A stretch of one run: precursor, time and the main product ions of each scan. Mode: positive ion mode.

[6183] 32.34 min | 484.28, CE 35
mass  Abund
231.95  21
248.85  23
249.45  35
250.09  100
282.09  6
283.04  35
284.43  5
285.16  20
305.14  8
305.87  11
393.35  12
403.85  5
439.25  6
441.23  4
449.27  9
466.46  6
467.14  46
476.39  5

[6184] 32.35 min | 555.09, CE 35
mass  Abund
257.25  1
270.24  3
271.12  11
272.30  2
393.16  3
403.12  100
404.11  28
419.08  10
420.19  3
429.08  95
430.15  31
481.20  4
482.16  2
509.01  4
513.20  1
537.16  26
538.14  8
555.16  15

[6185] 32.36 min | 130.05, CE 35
mass  Abund
74.13  2
83.99  100
86.05  2
102.12  4
112.16  2

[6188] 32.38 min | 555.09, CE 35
mass  Abund
270.13  3
271.14  12
393.19  3
403.12  97
404.18  36
405.18  10
419.11  7
420.17  3
429.07  100
430.14  40
431.16  11
481.17  5
509.07  3
535.85  4
537.14  26
538.20  8
539.21  3
555.16  3

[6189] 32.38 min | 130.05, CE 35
mass  Abund
74.10  4
83.96  100
86.06  1
102.09  3
109.96  1
112.09  3

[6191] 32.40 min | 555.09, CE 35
mass  Abund
271.13  9
272.12  9
403.12  42
404.14  100
405.22  30
419.18  3
420.19  7
429.20  39
430.12  86
431.13  30
437.04  5
482.20  4
510.14  3
511.22  2
537.24  8
538.21  25
539.12  12
555.20  14

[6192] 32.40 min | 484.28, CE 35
mass  Abund
231.06  8
248.96  83
272.61  7
282.24  24
284.21  9
336.33  7
337.32  10
403.07  8
419.86  7
426.50  7
438.55  12
448.37  13
450.50  8
461.81  7
465.74  12
466.35  100
474.80  10
475.85  8

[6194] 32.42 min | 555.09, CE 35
mass  Abund
271.15  12
272.14  3
403.15  100
404.14  38
405.10  11
419.14  6
420.04  2
429.16  97
430.15  33
431.13  10
437.13  4
481.10  4
482.24  3
535.99  4
537.11  24
538.10  10
539.16  4
555.22  5

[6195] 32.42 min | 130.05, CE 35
mass  Abund
74.16  2
83.95  100
86.05  2
102.08  4
112.13  2
112.97  1

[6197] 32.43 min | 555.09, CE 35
mass  Abund
271.17  9
272.20  7
394.27  4
403.13  52
404.15  100
405.20  32
419.28  5
420.15  8
429.18  46
430.13  93
431.22  36
437.07  37
482.22  5
510.23  3
537.15  9
538.13  27
539.20  13
555.14  18

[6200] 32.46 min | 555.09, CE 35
mass  Abund
271.13  11
272.19  3
393.15  4
403.15  100
404.19  35
405.20  10
419.02  10
420.15  4
429.12  99
430.16  33
431.22  13
437.16  13
481.19  4
509.17  4
536.46  8
537.20  23
538.19  10
539.15  4

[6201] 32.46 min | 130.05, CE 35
mass  Abund
74.15  3
83.99  100
85.97  2
102.09  3
112.00  3
113.13  1

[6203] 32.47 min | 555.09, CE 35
mass  Abund
271.17  7
272.07  5
353.10  3
403.14  27
404.17  76
405.21  28
419.25  4
420.23  6
429.09  23
430.15  75
431.20  26
437.13  100
481.99  4
515.16  6
537.22  5
538.27  21
539.27  11
555.10  9

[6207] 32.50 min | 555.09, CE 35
mass  Abund
229.15  2
270.31  3
271.18  12
393.29  4
403.12  100
404.10  25
419.12  12
420.05  3
429.08  92
430.23  29
481.16  4
509.01  3
511.23  2
513.19  2
536.53  5
537.20  25
538.18  9
555.21  13

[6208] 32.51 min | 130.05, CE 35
mass  Abund
74.14  3
83.96  100
86.05  1
102.09  3
112.06  3

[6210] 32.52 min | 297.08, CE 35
mass  Abund
237.28  1
239.12  2
251.07  1
261.08  2
278.59  1
279.21  7
281.06  100

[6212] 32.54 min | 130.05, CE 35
mass  Abund
69.14  1
74.16  2
84.00  100
84.99  25
86.00  2
99.07  3
100.01  2
101.04  3
102.13  4
103.06  1
110.06  7
111.05  7
112.04  3
113.05  2
118.85  3

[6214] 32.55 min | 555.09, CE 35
mass  Abund
270.05  2
271.20  13
393.16  3
403.11  100
404.16  29
419.10  11
420.05  3
429.07  100
430.22  30
481.23  5
508.98  3
511.28  2
513.27  2
536.35  7
537.21  30
538.23  8
545.37  2
555.13  15

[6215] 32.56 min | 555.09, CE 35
mass  Abund
271.07  4
379.14  22
380.23  3
404.30  12
405.16  64
406.25  13
411.18  4
420.25  28
430.30  9
431.16  51
432.11  14
437.07  100
438.20  21
513.21  12
515.16  5
538.49  7
539.21  17
540.12  5

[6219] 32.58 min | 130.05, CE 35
mass  Abund
74.02  2
84.03  100
86.02  2
102.15  3
112.04  2
113.08  1

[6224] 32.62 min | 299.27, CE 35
mass  Abund
100.07  100
101.05  2
150.14  2
253.18  3
254.13  1
255.19  2
257.21  1
258.02  1
263.24  2
271.42  1
280.37  5
281.18  9
282.14  25
283.11  16
284.19  2
286.07  3
290.58  1

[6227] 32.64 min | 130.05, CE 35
mass  Abund
74.01  2
83.99  100
86.05  2
102.06  2
112.12  2

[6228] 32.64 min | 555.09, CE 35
mass  Abund
269.98  2
271.06  13
393.24  3
394.32  2
403.19  100
404.25  28
419.14  15
420.18  4
429.11  94
430.16  23
481.12  3
482.11  2
509.05  3
513.19  2
536.43  6
537.22  24
538.09  7
555.20  15

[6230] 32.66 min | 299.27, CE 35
mass  Abund
100.01  100
253.18  1
263.12  1
280.38  3
281.17  8
282.09  16
283.07  11
284.19  2
286.05  5

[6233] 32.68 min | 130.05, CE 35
mass  Abund
74.16  2
83.99  100
86.10  1
101.87  3
112.07  2
113.07  1

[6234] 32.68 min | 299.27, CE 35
mass  Abund
100.07  57
101.11  23
130.07  4
153.19  2
201.95  2
218.24  3
254.16  7
255.12  11
264.35  3
265.21  2
271.99  13
279.31  2
282.21  37
283.21  14
284.05  17
285.57  7
286.19  100
291.09  6

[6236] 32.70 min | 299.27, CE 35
mass  Abund
100.04  100
217.21  1
253.18  3
255.16  1
257.19  2
263.15  2
271.20  1
280.40  6
281.14  12
282.12  26
283.11  19
284.16  2
286.03  12
289.01  1
299.18  1

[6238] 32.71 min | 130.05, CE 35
mass  Abund
74.06  2
84.01  100
86.00  2
102.08  4
112.09  3

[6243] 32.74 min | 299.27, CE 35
mass  Abund
100.12  100
150.17  3
199.30  2
203.19  3
211.21  4
215.16  2
217.29  4
225.10  3
239.06  2
243.17  4
253.11  11
254.30  3
257.06  5
263.22  4
271.28  10
281.12  70
282.08  5
283.03  79

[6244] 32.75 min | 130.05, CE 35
mass  Abund
74.06  3
83.99  100
86.02  2
102.09  3
110.04  1
112.16  2

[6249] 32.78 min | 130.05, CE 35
mass  Abund
74.03  3
84.01  100
85.97  2
102.08  4
112.10  2

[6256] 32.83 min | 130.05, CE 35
mass  Abund
74.04  2
84.02  100
86.06  1
89.08  1
101.96  4
112.14  2
113.06  1

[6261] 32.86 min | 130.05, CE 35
mass  Abund
74.15  3
84.00  100
86.03  2
102.10  3
112.08  3
112.96  1

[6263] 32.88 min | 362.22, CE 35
mass  Abund
230.14  2
238.06  9
256.12  7
272.19  100
306.07  80
344.34  5

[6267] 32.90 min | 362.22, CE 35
mass  Abund
210.15  1
230.09  2
238.08  11
256.09  11
272.16  100
306.03  87
344.17  2

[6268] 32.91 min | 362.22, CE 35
mass  Abund
231.19  3
238.50  2
239.12  7
256.11  1
257.21  9
272.27  11
273.26  100
305.42  2
306.15  7
307.09  81
327.19  2
345.11  4

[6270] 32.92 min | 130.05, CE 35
mass  Abund
74.10  2
84.02  100
85.99  2
101.95  4
112.10  2
113.07  1

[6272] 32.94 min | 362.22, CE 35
mass  Abund
230.05  2
231.09  2
238.13  10
239.25  3
256.07  8
257.15  2
272.15  100
273.26  27
306.03  88
307.09  21
317.12  1
327.13  1
343.15  3
344.14  2
345.14  2

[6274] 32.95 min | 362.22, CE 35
mass  Abund
231.19  2
238.56  1
239.20  7
256.45  2
257.16  8
273.07  100
306.97  90
345.19  6
354.03  1

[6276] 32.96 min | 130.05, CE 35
mass  Abund
74.12  2
84.01  100
85.99  2
102.11  3
111.98  2
112.98  1

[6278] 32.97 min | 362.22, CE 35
mass  Abund
210.38  1
230.16  3
238.12  9
239.30  3
256.20  8
257.18  3
272.17  100
273.19  28
299.16  1
306.06  89
307.04  23
316.00  1
325.19  1
343.07  4
344.18  3
345.14  2

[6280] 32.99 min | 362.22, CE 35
mass  Abund
230.96  2
238.04  1
239.06  7
257.11  7
273.11  100
289.22  1
306.99  74
345.21  5

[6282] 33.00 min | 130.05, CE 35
mass  Abund
74.04  2
84.01  100
85.99  2
102.08  3
109.17  1
112.06  2

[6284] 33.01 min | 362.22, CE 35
mass  Abund
189.12  2
230.05  2
238.13  11
239.12  3
256.09  11
257.24  3
272.14  100
273.18  27
298.74  2
306.02  74
307.11  19
316.57  2
325.33  2
326.49  2
342.47  2
343.24  7
344.19  5
345.24  4

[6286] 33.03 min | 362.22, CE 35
mass  Abund
191.12  1
210.61  1
231.17  4
238.28  3
239.15  10
257.07  12
272.28  12
273.18  100
289.16  1
303.18  2
306.12  6
307.17  86
321.14  2
321.89  2
327.31  3
335.02  1
345.21  14
353.99  1

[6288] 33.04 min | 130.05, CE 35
mass  Abund
74.08  2
83.97  100
86.06  2
102.12  3
112.07  2

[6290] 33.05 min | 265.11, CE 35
mass  Abund
122.05  35
123.13  4
144.03  15
149.08  100
150.06  10
191.11  2
205.14  6
206.14  4
207.10  3
219.16  2
223.22  3
224.07  2
229.24  2
234.11  4
246.04  5
247.22  20
248.16  9
249.17  6

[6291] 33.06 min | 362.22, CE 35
mass  Abund
230.14  5
238.19  9
256.21  7
272.11  100
274.38  2
288.17  1
299.03  1
302.43  2
306.10  80
316.11  2
317.22  2
321.02  2
326.07  2
330.13  2
331.04  2
343.67  2
344.35  6
345.10  2

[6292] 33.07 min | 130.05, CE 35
mass  Abund
74.14  2
83.99  100
85.88  2
102.13  3
112.12  3
113.16  1

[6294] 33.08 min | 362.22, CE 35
mass  Abund
211.10  3
231.12  7
239.17  9
251.24  3
257.22  9
272.25  19
273.13  100
289.13  3
292.89  3
306.02  5
307.15  70
309.69  3
317.21  3
318.28  3
321.37  3
322.03  4
327.17  7
345.17  22

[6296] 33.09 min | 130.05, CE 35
mass  Abund
69.06  1
74.15  2
84.01  100
85.03  28
85.99  2
99.15  3
100.08  1
101.03  4
102.12  4
110.05  6
111.09  8
112.08  3
113.02  3
119.08  2

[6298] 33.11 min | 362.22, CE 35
mass  Abund
230.31  4
238.14  12
256.24  10
266.84  2
272.12  100
281.04  2
298.28  3
299.21  4
302.36  3
303.24  3
306.04  75
316.36  3
317.06  3
320.96  4
327.00  3
344.28  13
345.01  3
352.85  3

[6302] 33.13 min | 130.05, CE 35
mass  Abund
69.03  2
74.16  2
83.17  4
84.01  100
85.02  28
86.06  1
88.99  1
99.00  2
100.16  2
101.07  3
102.09  3
108.27  2
109.04  2
110.07  7
111.05  9
112.03  3
113.01  3
119.08  3

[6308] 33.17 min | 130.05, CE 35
mass  Abund
56.96  2
69.10  1
74.03  2
83.16  4
84.02  100
85.06  27
85.98  2
99.05  3
100.02  1
101.07  3
102.04  4
103.10  2
108.93  2
110.13  7
111.09  9
112.04  4
113.05  3
118.94  4

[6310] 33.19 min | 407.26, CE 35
mass  Abund
199.14  11
200.14  15
210.25  11
221.19  16
222.23  24
228.17  11
286.65  14
287.43  36
288.39  24
316.08  26
324.22  11
334.23  18
352.27  22
362.17  13
362.96  12
372.26  11
390.29  100
398.84  10

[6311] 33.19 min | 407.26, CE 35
mass  Abund
171.07  11
184.06  14
196.30  12
200.18  19
222.14  12
265.32  12
287.25  23
288.39  26
289.24  13
303.31  14
307.15  16
317.31  11
335.35  14
365.09  12
367.81  14
373.29  12
391.20  100
400.30  13

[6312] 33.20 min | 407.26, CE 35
mass  Abund
145.13  25
161.09  20
165.14  22
169.23  23
199.15  30
207.23  21
209.23  29
221.12  51
227.24  19
285.27  23
286.28  59
287.35  62
301.34  27
315.35  39
333.16  33
351.17  36
371.22  20
389.25  100

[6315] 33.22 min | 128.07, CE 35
mass  Abund
74.11  3
84.02  100
86.00  1
102.06  2
112.12  2
113.10  2

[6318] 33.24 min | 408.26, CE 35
mass  Abund
157.20  11
171.17  9
199.24  14
200.23  12
208.13  9
221.22  10
222.24  13
264.05  10
286.24  11
287.22  20
316.36  14
322.37  10
334.31  18
352.14  12
372.28  13
390.30  100
398.50  18
399.15  13

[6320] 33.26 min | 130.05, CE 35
mass  Abund
69.11  2
74.14  3
83.18  3
84.04  100
85.02  25
86.00  2
99.10  2
100.03  2
101.04  3
102.08  3
103.11  1
110.09  7
111.08  8
112.08  4
113.02  2
119.09  4

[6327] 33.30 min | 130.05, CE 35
mass  Abund
74.07  2
84.02  100
86.06  2
102.04  2
112.07  2

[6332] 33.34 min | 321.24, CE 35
mass  Abund
161.15  4
162.23  2
189.26  3
213.20  3
214.17  3
257.22  3
258.24  4
267.22  10
268.25  13
269.35  5
277.12  3
281.13  2
285.25  87
286.20  100
287.28  26
303.11  65
304.21  64
305.13  21

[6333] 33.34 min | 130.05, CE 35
mass  Abund
74.19  2
83.99  100
86.06  2
102.13  3
112.06  3

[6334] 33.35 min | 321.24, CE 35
mass  Abund
121.09  1
156.12  2
161.12  3
171.19  1
189.13  2
205.21  2
213.23  2
225.13  2
257.31  3
261.45  1
267.20  12
273.11  2
275.11  1
280.11  2
285.22  100
303.16  92
304.07  2
312.03  2

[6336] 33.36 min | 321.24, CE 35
mass  Abund
179.10  1
197.26  2
215.28  2
217.35  1
227.22  1
231.34  1
240.38  1
244.99  1
257.16  1
258.24  2
259.32  4
262.95  2
265.22  1
267.27  1
269.30  14
287.20  100
305.15  87
314.56  1

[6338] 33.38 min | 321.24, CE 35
mass  Abund
161.18  3
162.22  2
213.23  4
214.28  2
257.22  5
258.36  4
267.28  9
268.23  12
269.26  4
279.24  2
285.21  80
286.24  100
287.18  22
293.21  2
303.20  56
304.17  57
305.20  17
306.32  2

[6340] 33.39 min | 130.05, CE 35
mass  Abund
74.12  2
83.99  100
86.01  2
101.97  2
112.05  2

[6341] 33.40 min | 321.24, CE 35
mass  Abund
162.15  1
163.11  2
179.23  2
183.27  2
209.27  1
211.12  1
215.17  1
217.17  2
229.36  1
259.14  3
265.21  2
269.34  14
277.10  2
282.15  2
287.19  100
305.15  89
305.94  3
314.28  2

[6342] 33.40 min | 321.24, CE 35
mass  Abund
156.08  2
161.10  2
171.16  2
175.18  2
176.11  2
213.19  3
229.07  2
239.42  2
245.39  2
257.28  4
261.36  2
264.26  2
267.23  12
273.39  2
275.26  2
280.14  2
285.29  100
303.16  89

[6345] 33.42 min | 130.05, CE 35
mass  Abund
74.05  2
84.01  100
86.06  2
102.14  4
112.06  2
113.09  1

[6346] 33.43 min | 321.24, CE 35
mass  Abund
133.22  1
162.26  1
190.48  2
214.16  1
230.36  1
242.28  1
256.29  2
258.14  6
266.28  1
268.22  9
275.99  2
280.92  2
286.16  100
294.27  2
304.20  84
312.84  2
313.71  2
315.72  1

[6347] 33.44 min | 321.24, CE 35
mass  Abund
156.12  2
161.02  3
189.19  2
205.25  2
207.16  2
213.29  2
257.25  4
261.18  2
267.36  11
275.11  5
276.09  2
277.06  3
279.08  2
280.15  3
285.25  100
303.12  100
304.22  2
311.74  3

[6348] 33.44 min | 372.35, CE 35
mass  Abund
309.29  1
336.41  7
354.38  100
355.25  3
356.14  3

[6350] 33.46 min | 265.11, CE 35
mass  Abund
122.10  33
123.21  3
144.13  14
145.17  2
149.08  100
150.08  11
206.33  2
207.19  3
219.16  1
223.07  2
234.17  3
235.16  2
236.25  1
237.31  2
246.35  4
247.22  9
248.19  4
249.23  2

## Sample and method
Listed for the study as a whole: Physcomitrium patens, blank sample
Acquired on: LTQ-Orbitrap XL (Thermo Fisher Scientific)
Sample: strain: Gransden; treatment: 14C treatment; tissue: gametophore
Title: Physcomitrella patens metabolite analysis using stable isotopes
